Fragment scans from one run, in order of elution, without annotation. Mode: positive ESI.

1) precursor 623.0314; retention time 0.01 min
(269.9375, 5), (287.9501, 4), (289.9449, 8), (291.9371, 4), (311.9488, 5), (329.9562, 5), (331.9535, 14), (333.9474, 4), (351.9614, 9), (352.9469, 4), (353.9536, 5), (371.9708, 4), (373.9613, 4), (391.9735, 4), (393.9699, 24), (411.9818, 4), (413.9755, 14), (415.9713, 15), (455.9870, 21), (457.9832, 6), (475.9922, 23), (477.9882, 39), (478.9815, 6), (540.0054, 100), (541.0092, 14), (558.0190, 36), (559.0153, 5), (623.0314, 87)

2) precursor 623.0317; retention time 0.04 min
(125.9911, 5), (269.9374, 5), (287.9454, 4), (289.9418, 7), (290.9235, 5), (291.9398, 5), (329.9588, 5), (331.9518, 11), (333.9471, 6), (349.9659, 4), (351.9590, 10), (353.9529, 5), (373.9651, 4), (391.9774, 4), (393.9722, 29), (395.9688, 5), (413.9778, 16), (415.9739, 14), (455.9888, 23), (457.9815, 8), (475.9930, 23), (477.9881, 43), (478.9771, 5), (540.0060, 100), (541.0077, 11), (558.0174, 31), (559.0208, 4), (623.0317, 93)

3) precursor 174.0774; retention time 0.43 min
(120.0538, 6), (130.0415, 4), (157.0512, 7), (159.0536, 13), (172.0619, 5), (174.0793, 100)

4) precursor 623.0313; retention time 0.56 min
(125.9931, 4), (204.9708, 4), (269.9385, 6), (287.9453, 6), (289.9436, 9), (290.9242, 4), (291.9381, 5), (311.9460, 4), (329.9549, 4), (331.9510, 12), (333.9496, 4), (351.9580, 12), (353.9482, 6), (373.9610, 5), (391.9718, 4), (393.9692, 23), (395.9651, 5), (413.9770, 15), (415.9715, 16), (455.9861, 23), (457.9847, 8), (475.9938, 25), (477.9884, 40), (478.9887, 5), (540.0057, 100), (541.0101, 10), (558.0162, 31), (623.0313, 91)

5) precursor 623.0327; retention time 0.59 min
(125.9908, 5), (269.9387, 5), (287.9494, 5), (289.9445, 7), (290.9320, 5), (291.9378, 4), (309.9551, 4), (329.9542, 5), (331.9535, 13), (333.9518, 5), (349.9651, 4), (351.9570, 9), (353.9532, 6), (373.9643, 5), (393.9689, 21), (395.9688, 5), (411.9816, 4), (413.9763, 17), (415.9706, 14), (455.9874, 20), (457.9808, 6), (475.9912, 24), (477.9888, 43), (478.9760, 4), (540.0060, 100), (541.0078, 11), (558.0172, 35), (623.0311, 93)

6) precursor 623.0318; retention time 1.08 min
(125.9913, 4), (269.9379, 4), (287.9391, 4), (289.9451, 9), (290.9300, 4), (291.9388, 5), (329.9593, 5), (331.9523, 10), (333.9546, 5), (351.9610, 9), (352.9425, 4), (353.9580, 5), (373.9641, 4), (393.9689, 21), (395.9703, 3), (411.9791, 4), (413.9766, 18), (415.9713, 14), (455.9881, 19), (457.9851, 7), (475.9936, 19), (477.9894, 39), (478.9808, 5), (540.0070, 100), (541.0121, 11), (558.0169, 31), (559.0186, 6), (623.0321, 93)

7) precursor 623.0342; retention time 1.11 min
(125.9912, 4), (247.9314, 3), (287.9472, 5), (289.9427, 10), (290.9267, 4), (309.9480, 5), (311.9489, 4), (329.9568, 5), (331.9520, 17), (351.9593, 8), (352.9419, 4), (353.9554, 6), (373.9637, 6), (393.9693, 24), (395.9632, 4), (413.9777, 17), (415.9728, 14), (455.9892, 22), (457.9786, 7), (475.9943, 26), (477.9890, 41), (478.9895, 5), (540.0050, 100), (541.0085, 13), (558.0173, 35), (559.0187, 4), (623.0324, 93)

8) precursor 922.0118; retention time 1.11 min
(789.9759, 4), (922.0176, 100)

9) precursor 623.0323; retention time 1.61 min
(125.9914, 4), (269.9354, 4), (287.9472, 4), (289.9427, 6), (290.9271, 5), (291.9370, 5), (329.9562, 5), (331.9520, 13), (333.9474, 4), (351.9600, 11), (353.9499, 7), (354.9341, 3), (373.9569, 4), (393.9698, 23), (395.9646, 5), (411.9791, 4), (413.9799, 15), (415.9709, 15), (455.9876, 23), (457.9840, 8), (475.9951, 24), (477.9881, 39), (478.9838, 6), (495.9984, 3), (540.0071, 100), (541.0070, 13), (558.0173, 36), (623.0327, 91)

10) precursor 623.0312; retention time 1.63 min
(125.9932, 4), (247.9323, 4), (269.9394, 4), (287.9469, 4), (289.9404, 9), (290.9278, 4), (291.9361, 4), (329.9565, 4), (331.9520, 10), (333.9420, 3), (351.9551, 8), (353.9521, 5), (373.9614, 6), (393.9695, 23), (394.9730, 4), (395.9676, 4), (413.9750, 15), (415.9704, 16), (455.9847, 24), (457.9833, 7), (475.9911, 23), (477.9878, 43), (478.9886, 4), (540.0063, 100), (541.0057, 12), (558.0174, 37), (559.0169, 5), (623.0294, 93)

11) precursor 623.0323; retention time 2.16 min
(125.9924, 4), (269.9356, 5), (274.9312, 4), (287.9476, 6), (289.9439, 7), (290.9257, 5), (291.9391, 5), (329.9586, 5), (331.9511, 10), (333.9510, 4), (351.9594, 10), (353.9526, 5), (373.9690, 5), (393.9683, 23), (395.9608, 5), (413.9773, 15), (415.9723, 15), (416.9610, 5), (455.9861, 23), (457.9846, 7), (475.9938, 25), (477.9876, 40), (478.9861, 5), (540.0070, 98), (541.0121, 13), (558.0159, 37), (559.0141, 4), (623.0345, 100)

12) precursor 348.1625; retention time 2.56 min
(174.0803, 5), (216.0660, 5), (216.1229, 100), (217.1308, 19), (267.1287, 5), (300.1542, 5), (346.1309, 4), (348.1640, 11)

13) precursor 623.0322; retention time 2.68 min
(125.9907, 5), (274.9313, 4), (289.9414, 8), (290.9294, 4), (291.9337, 5), (311.9468, 4), (331.9510, 12), (333.9474, 5), (351.9575, 9), (352.9461, 4), (353.9500, 5), (373.9648, 4), (391.9751, 4), (393.9704, 24), (395.9676, 4), (413.9771, 15), (415.9710, 14), (455.9891, 21), (457.9848, 7), (475.9938, 23), (477.9897, 40), (478.9781, 4), (539.8765, 4), (540.0055, 98), (541.0033, 13), (558.0168, 33), (559.0175, 4), (623.0313, 100)

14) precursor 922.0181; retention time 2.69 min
(226.0275, 3), (301.0726, 100), (302.0737, 11), (303.0730, 4), (568.4133, 2), (922.0198, 78)

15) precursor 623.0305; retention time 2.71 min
(125.9905, 5), (204.9712, 4), (269.9365, 4), (287.9440, 5), (289.9472, 7), (291.9344, 3), (311.9489, 4), (329.9561, 6), (331.9519, 15), (351.9554, 9), (353.9518, 5), (373.9637, 4), (393.9693, 25), (395.9641, 5), (413.9751, 19), (415.9660, 13), (416.9627, 4), (455.9867, 22), (457.9765, 7), (475.9941, 27), (477.9878, 43), (478.9786, 5), (494.0046, 4), (540.0060, 100), (541.0052, 12), (558.0157, 36), (559.0134, 4), (623.0319, 91)

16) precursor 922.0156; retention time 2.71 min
(226.0376, 2), (301.0726, 43), (301.1241, 2), (302.0614, 5), (303.0778, 2), (587.9504, 2), (621.9698, 2), (789.9766, 3), (922.0146, 100)

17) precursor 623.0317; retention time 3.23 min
(247.9296, 4), (248.9786, 4), (269.9390, 5), (287.9468, 4), (289.9363, 6), (290.9260, 5), (291.9408, 4), (329.9570, 6), (331.9510, 12), (351.9565, 11), (352.9420, 4), (353.9541, 6), (373.9630, 6), (393.9699, 29), (395.9645, 5), (413.9716, 18), (414.9677, 4), (415.9727, 12), (455.9833, 24), (457.9831, 10), (475.9903, 26), (477.9881, 37), (478.9843, 6), (540.0057, 100), (541.0006, 10), (558.0163, 37), (559.0099, 5), (623.0319, 89)

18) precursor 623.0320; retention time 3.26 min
(125.9924, 4), (204.9738, 4), (269.9324, 4), (287.9462, 5), (289.9455, 8), (290.9269, 5), (291.9402, 6), (329.9572, 5), (331.9527, 15), (333.9512, 4), (351.9580, 11), (352.9413, 4), (353.9520, 5), (393.9705, 23), (395.9646, 4), (411.9851, 4), (413.9769, 16), (415.9702, 14), (455.9868, 19), (457.9760, 7), (475.9952, 27), (477.9902, 41), (478.9924, 7), (540.0038, 100), (541.0072, 12), (558.0151, 32), (559.0158, 4), (623.0316, 88)

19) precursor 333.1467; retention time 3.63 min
(149.0137, 4), (149.0482, 5), (171.0883, 4), (182.0948, 8), (186.0491, 5), (187.0889, 9), (204.1003, 4), (212.1011, 11), (213.0998, 11), (218.0018, 7), (226.0742, 7), (226.1053, 5), (227.0806, 5), (227.1108, 14), (228.1052, 6), (229.0909, 9), (238.0769, 5), (240.0553, 6), (240.0893, 19), (241.0963, 24), (242.0989, 8), (255.1126, 100), (256.1161, 28), (268.0340, 5), (283.1064, 10), (301.0634, 6), (301.1179, 8), (331.2020, 5)

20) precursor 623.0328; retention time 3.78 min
(125.9910, 5), (204.9725, 4), (269.9391, 5), (289.9421, 8), (290.9286, 4), (291.9360, 5), (311.9478, 4), (329.9504, 4), (331.9570, 12), (351.9559, 11), (352.9470, 5), (373.9648, 4), (393.9689, 23), (395.9656, 4), (413.9769, 16), (415.9691, 15), (416.9635, 4), (455.9883, 23), (457.9826, 7), (475.9933, 24), (477.9887, 40), (478.9857, 7), (539.8840, 6), (540.0062, 100), (541.0109, 10), (558.0178, 36), (559.0196, 5), (623.0338, 85)

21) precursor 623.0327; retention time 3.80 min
(287.9456, 5), (289.9431, 10), (290.9295, 4), (291.9343, 5), (331.9540, 13), (333.9435, 4), (351.9581, 8), (352.9410, 3), (353.9552, 5), (373.9618, 4), (393.9694, 23), (413.9763, 16), (415.9672, 14), (455.9868, 19), (457.9834, 9), (475.9945, 25), (477.9905, 38), (478.9827, 7), (540.0054, 100), (541.0129, 12), (558.0159, 32), (559.0224, 4), (623.0308, 92)

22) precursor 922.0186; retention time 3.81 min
(105.1035, 3), (301.1268, 4), (677.9750, 3), (704.8266, 3), (922.0185, 100)

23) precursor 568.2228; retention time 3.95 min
(166.0991, 2), (173.1365, 2), (199.9744, 2), (218.0620, 2), (291.0783, 2), (299.2413, 2), (325.2419, 2), (363.1039, 2), (373.2177, 2), (398.1245, 4), (472.3648, 2), (489.3137, 4), (514.2341, 2), (522.2236, 3), (532.1918, 2), (540.2096, 3), (550.2243, 2), (552.2346, 2), (553.2632, 2), (566.2750, 2), (568.2244, 100)

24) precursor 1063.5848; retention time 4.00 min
(307.2407, 2), (335.2348, 3), (460.2504, 8), (461.2516, 3), (478.2607, 100), (479.2645, 30), (480.2629, 9), (496.2715, 38), (497.2746, 11), (498.2728, 3), (514.2819, 31), (515.2852, 10), (516.2867, 3), (532.2925, 22), (533.2953, 6), (534.2942, 2), (1063.5831, 4)

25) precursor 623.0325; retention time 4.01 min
(269.9345, 5), (287.9456, 4), (289.9421, 7), (290.9279, 4), (329.9561, 4), (331.9503, 10), (333.9476, 4), (351.9572, 8), (353.9545, 4), (373.9610, 4), (393.9698, 20), (413.9773, 14), (415.9714, 12), (455.9877, 19), (457.9849, 6), (475.9945, 21), (477.9883, 39), (478.9911, 4), (540.0052, 95), (541.0079, 14), (558.0179, 34), (559.0193, 5), (623.0324, 100)

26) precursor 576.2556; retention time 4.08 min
(107.0901, 4), (149.1255, 3), (169.9855, 9), (171.9853, 5), (175.0640, 4), (191.1394, 4), (208.0573, 10), (210.1358, 4), (213.1657, 4), (248.0797, 5), (307.2466, 6), (325.2512, 9), (333.1664, 4), (337.2482, 4), (462.2453, 4), (478.2231, 4), (500.2008, 4), (502.2249, 4), (522.2314, 4), (524.1949, 5), (536.2160, 3), (538.2630, 4), (540.2374, 4), (546.2578, 4), (558.2413, 5), (571.2183, 5), (574.2362, 15), (576.2552, 100)

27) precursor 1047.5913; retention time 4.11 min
(208.0633, 13), (337.2524, 16), (338.2495, 6), (462.1478, 2), (462.2649, 100), (463.2707, 28), (464.2541, 6), (478.2606, 37), (479.2626, 10), (480.2735, 25), (481.2796, 7), (496.2672, 6), (497.2707, 3), (498.2876, 32), (499.2892, 11), (500.2815, 2), (514.2806, 9), (515.2889, 3), (520.2657, 2), (532.2903, 15), (533.2931, 4), (1029.5702, 3), (1030.5944, 2)

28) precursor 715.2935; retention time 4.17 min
(337.1128, 100), (338.1163, 14), (339.1176, 3), (355.1279, 2), (369.1414, 28), (370.1432, 7), (371.1445, 2)

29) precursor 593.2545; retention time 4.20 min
(184.0739, 3), (213.1587, 3), (478.2671, 2), (534.2346, 3), (552.2321, 15), (553.1873, 3), (553.2206, 4), (553.2696, 2), (554.2277, 4), (570.0656, 4), (570.2415, 100), (571.1227, 4), (571.2396, 25), (572.1763, 4), (572.2440, 11), (574.2133, 2), (588.1554, 2), (588.2517, 13), (589.2606, 3), (590.2546, 3), (593.2526, 4)

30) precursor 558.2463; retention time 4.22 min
(143.0938, 2), (148.0022, 6), (149.9967, 4), (152.9291, 2), (180.0579, 2), (185.1288, 2), (202.0200, 2), (208.0642, 2), (214.1676, 2), (222.0461, 4), (223.0544, 2), (235.1036, 2), (296.0464, 2), (335.2209, 3), (353.0116, 3), (501.2466, 3), (502.2552, 2), (504.2076, 3), (518.2379, 2), (519.2476, 3), (520.2451, 2), (522.2199, 5), (552.1901, 2), (552.2417, 4), (553.2494, 2), (555.2480, 4), (556.2005, 4), (558.2479, 100)

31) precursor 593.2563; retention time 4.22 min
(126.0261, 4), (131.0905, 5), (142.9392, 5), (181.1070, 7), (198.0878, 7), (213.1586, 4), (224.0535, 9), (265.1968, 4), (266.1985, 4), (515.1710, 4), (518.2986, 6), (522.2379, 5), (552.1690, 9), (552.2327, 25), (553.2088, 4), (553.2399, 5), (554.2353, 9), (568.2045, 4), (570.0975, 5), (570.2430, 100), (571.2319, 37), (572.2462, 11), (574.2435, 5), (577.2203, 5), (588.1934, 6), (588.2512, 29), (589.2570, 12), (590.2960, 10)

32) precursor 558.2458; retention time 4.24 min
(126.0255, 3), (140.0703, 5), (149.9994, 4), (213.1612, 6), (219.0857, 3), (256.2210, 3), (281.2210, 3), (429.2708, 3), (473.3198, 4), (502.2457, 5), (519.2667, 4), (520.2281, 4), (521.2209, 4), (522.2175, 5), (524.2296, 3), (534.2251, 4), (552.2173, 5), (553.2541, 5), (555.2238, 6), (556.2086, 6), (558.2474, 100)

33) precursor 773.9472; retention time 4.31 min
(126.0204, 2), (208.0639, 12), (337.1992, 2), (337.2518, 24), (338.2513, 6), (462.2651, 100), (463.2682, 31), (464.2664, 10), (480.2760, 33), (481.2805, 12), (482.2838, 3), (498.2872, 26), (499.2893, 10), (500.2889, 3), (516.2983, 21), (517.3024, 6), (518.2918, 2)

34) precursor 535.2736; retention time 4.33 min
(126.0241, 9), (148.0029, 43), (161.1349, 5), (175.1459, 5), (201.1655, 15), (208.0627, 19), (213.1622, 6), (215.1798, 6), (224.0571, 6), (255.2115, 7), (309.2546, 6), (337.2502, 38), (338.2530, 8), (395.2495, 8), (413.2650, 18), (431.2685, 8), (462.2641, 39), (463.2635, 11), (464.2610, 6), (480.2767, 57), (481.2797, 20), (484.2506, 22), (500.2085, 15), (502.2585, 100), (503.2663, 7), (518.2253, 29), (519.2290, 11), (520.2684, 29)

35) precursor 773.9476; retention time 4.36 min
(337.2477, 3), (462.2664, 14), (463.2683, 4), (480.2760, 100), (481.2789, 30), (482.2772, 9), (498.2877, 11), (499.2912, 4), (516.3017, 6)

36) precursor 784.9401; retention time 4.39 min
(126.0184, 2), (201.1611, 4), (243.2093, 2), (255.2062, 3), (319.2450, 2), (462.1694, 2), (462.2640, 12), (463.2789, 6), (480.1201, 4), (480.2752, 100), (481.1879, 3), (481.2785, 28), (482.2779, 6), (483.2827, 3), (498.2722, 12), (499.2800, 4), (502.2520, 11), (503.2649, 5), (516.2579, 2), (516.3011, 6), (520.1916, 4), (520.2665, 24), (521.2785, 7), (536.2499, 3), (538.1794, 4), (538.2814, 53), (539.2802, 22), (540.2851, 8)

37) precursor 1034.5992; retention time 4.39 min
(337.2529, 3), (462.2644, 18), (463.2699, 6), (480.2760, 100), (481.2794, 36), (482.2769, 11), (483.2819, 3), (498.2839, 13), (499.2917, 4), (516.2983, 8), (517.3065, 2)

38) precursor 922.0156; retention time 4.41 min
(457.3292, 3), (480.2840, 5), (514.2687, 3), (677.9649, 3), (789.8981, 4), (790.0004, 2), (922.0115, 100)

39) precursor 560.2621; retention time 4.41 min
(126.0192, 4), (169.9906, 5), (177.1118, 3), (185.1002, 3), (197.9807, 4), (213.1563, 3), (241.9738, 3), (242.0081, 4), (253.2005, 3), (281.2235, 4), (299.2514, 3), (337.2547, 3), (348.0987, 3), (450.9135, 3), (480.3458, 3), (506.2046, 3), (522.2413, 3), (524.2473, 5), (525.2574, 3), (534.2197, 5), (536.2577, 3), (542.2351, 3), (552.2166, 5), (554.2543, 3), (557.2230, 5), (558.0971, 3), (558.2478, 26), (560.2593, 100)

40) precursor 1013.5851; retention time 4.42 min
(126.0218, 2), (208.0614, 3), (335.2390, 7), (336.2237, 3), (337.2433, 3), (353.2493, 2), (355.2413, 2), (460.2423, 18), (461.2525, 6), (462.2647, 26), (463.2696, 9), (464.2571, 2), (478.2552, 11), (479.2601, 2), (480.1502, 3), (480.2748, 100), (481.1750, 3), (481.2787, 27), (482.2767, 9), (496.2742, 11), (497.2841, 3), (498.2847, 15), (499.2968, 5), (514.2684, 6), (514.2976, 7), (515.2771, 3), (516.2939, 9), (520.2704, 4)

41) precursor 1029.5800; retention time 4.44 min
(335.2386, 25), (337.2597, 4), (460.2489, 69), (461.2527, 26), (462.1753, 5), (462.2691, 36), (463.2762, 9), (464.2772, 5), (478.2632, 56), (479.2565, 16), (480.2733, 56), (481.2770, 16), (482.2762, 5), (496.2714, 77), (497.2656, 22), (498.2793, 44), (499.2887, 15), (500.2751, 6), (514.1932, 13), (514.2822, 100), (515.2982, 20), (516.2960, 31), (517.2947, 10), (520.2730, 5), (536.2718, 23), (538.2884, 6), (1027.5527, 6), (1029.5824, 7)

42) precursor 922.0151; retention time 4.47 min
(126.0617, 3), (479.1893, 3), (520.2645, 3), (618.2499, 5), (618.3117, 12), (619.2404, 3), (619.2984, 4), (672.1863, 4), (728.1717, 3), (745.5986, 3), (851.3766, 3), (922.0148, 100)

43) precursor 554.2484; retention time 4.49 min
(126.0215, 5), (148.0041, 7), (209.1332, 6), (213.1667, 7), (222.0834, 6), (250.1116, 7), (251.1795, 8), (255.9443, 5), (267.2120, 6), (377.2803, 14), (439.3168, 8), (440.3187, 5), (455.3144, 8), (457.3282, 34), (458.3260, 5), (473.3107, 7), (475.3375, 12), (500.2366, 6), (502.2513, 6), (502.2992, 9), (516.2148, 4), (518.2293, 15), (520.3143, 5), (534.2382, 8), (536.2324, 23), (537.2437, 14), (552.2330, 35), (554.2433, 100)

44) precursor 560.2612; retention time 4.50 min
(95.0880, 4), (149.1293, 4), (159.1089, 5), (169.0971, 4), (173.1378, 4), (181.1166, 5), (199.1499, 6), (201.1645, 5), (213.1697, 6), (215.1778, 4), (225.9734, 10), (248.0727, 3), (248.1100, 6), (250.1194, 4), (251.1722, 5), (283.2419, 7), (290.1276, 3), (297.1727, 4), (309.2436, 4), (379.3076, 4), (437.2297, 4), (458.3411, 4), (459.3296, 5), (504.3151, 9), (505.3279, 4), (534.1669, 4), (558.2436, 31), (560.2614, 100)

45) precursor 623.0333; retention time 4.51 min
(269.9366, 4), (287.9458, 6), (289.9413, 7), (290.9271, 4), (311.9406, 4), (331.9486, 10), (333.9513, 4), (351.9609, 8), (352.9454, 4), (353.9551, 6), (393.9674, 23), (395.9684, 6), (413.9763, 15), (415.9679, 15), (455.9857, 18), (457.9851, 5), (475.9913, 22), (477.9885, 38), (478.9815, 5), (540.0055, 100), (541.0162, 11), (558.0149, 32), (559.0263, 5), (623.0320, 100)

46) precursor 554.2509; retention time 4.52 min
(126.0242, 5), (163.9685, 7), (187.1449, 6), (199.9873, 7), (225.9724, 6), (255.9580, 12), (255.9836, 10), (319.2376, 9), (335.2317, 6), (439.2701, 6), (439.3161, 8), (440.3163, 7), (457.3297, 65), (458.2899, 6), (458.3437, 8), (459.3365, 6), (473.3300, 7), (475.3298, 16), (476.3442, 9), (500.2116, 10), (518.2323, 6), (534.2167, 11), (536.1212, 6), (536.2388, 20), (537.2233, 10), (552.1636, 9), (552.2313, 27), (554.2446, 100)

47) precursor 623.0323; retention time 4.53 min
(204.9750, 3), (269.9326, 6), (274.9356, 3), (289.9426, 8), (290.9238, 5), (291.9359, 6), (329.9538, 5), (331.9516, 13), (333.9482, 4), (351.9643, 9), (352.9321, 3), (353.9522, 5), (373.9642, 4), (393.9675, 23), (395.9560, 5), (411.9854, 4), (413.9767, 15), (415.9731, 16), (455.9872, 21), (457.9758, 6), (475.9931, 20), (477.9889, 44), (478.9910, 5), (540.0067, 100), (541.0101, 13), (558.0170, 34), (559.0269, 5), (623.0330, 95)

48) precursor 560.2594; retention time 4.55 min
(137.1317, 4), (169.9790, 7), (170.9575, 5), (190.0401, 5), (190.0637, 8), (215.1867, 5), (236.1401, 4), (241.1861, 4), (261.0862, 4), (299.2466, 4), (303.1412, 4), (457.3168, 4), (478.3531, 5), (502.2453, 6), (504.2567, 6), (558.2523, 14), (560.2655, 100)

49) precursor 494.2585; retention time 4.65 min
(126.0203, 26), (145.0957, 8), (159.1186, 7), (161.1255, 8), (175.1431, 6), (185.1324, 11), (187.1458, 13), (195.1178, 7), (199.1488, 7), (201.1632, 7), (208.0642, 100), (209.1309, 9), (211.1450, 17), (213.1660, 24), (215.1794, 27), (227.1450, 14), (227.1799, 11), (229.1601, 7), (241.1634, 7), (253.1561, 8), (254.2049, 9), (319.2403, 10), (335.2384, 18), (337.2124, 14), (337.2472, 52), (355.2620, 7), (462.2408, 8), (462.2729, 11)

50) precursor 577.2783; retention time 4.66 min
(142.9381, 7), (164.0619, 6), (224.0471, 6), (241.1919, 7), (324.0482, 6), (453.2809, 7), (457.3315, 7), (487.2878, 6), (502.2540, 7), (518.2181, 7), (521.2305, 6), (521.3121, 8), (534.2194, 6), (536.1385, 8), (536.2357, 44), (537.2431, 17), (538.2191, 13), (540.2136, 6), (542.2552, 6), (542.3053, 6), (543.2587, 8), (552.2204, 6), (554.2474, 100), (555.1914, 9), (555.2463, 32), (556.2502, 14), (572.2675, 10), (577.2762, 10)

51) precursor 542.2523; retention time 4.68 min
(108.0429, 1), (111.0842, 1), (145.0524, 2), (148.1185, 2), (155.0820, 2), (174.0772, 2), (213.1652, 1), (223.1198, 2), (252.1838, 2), (293.1044, 2), (337.2529, 3), (462.2701, 1), (483.2321, 1), (503.2158, 2), (522.2248, 3), (524.2314, 2), (525.2586, 2), (526.1791, 2), (536.2109, 1), (539.2345, 2), (540.2279, 4), (542.2510, 100)

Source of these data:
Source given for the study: animalia
Mass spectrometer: maXis
Preparation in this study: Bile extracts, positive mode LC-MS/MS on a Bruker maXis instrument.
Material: bile
Method: positive mode LC-MS/MS, maXis
Data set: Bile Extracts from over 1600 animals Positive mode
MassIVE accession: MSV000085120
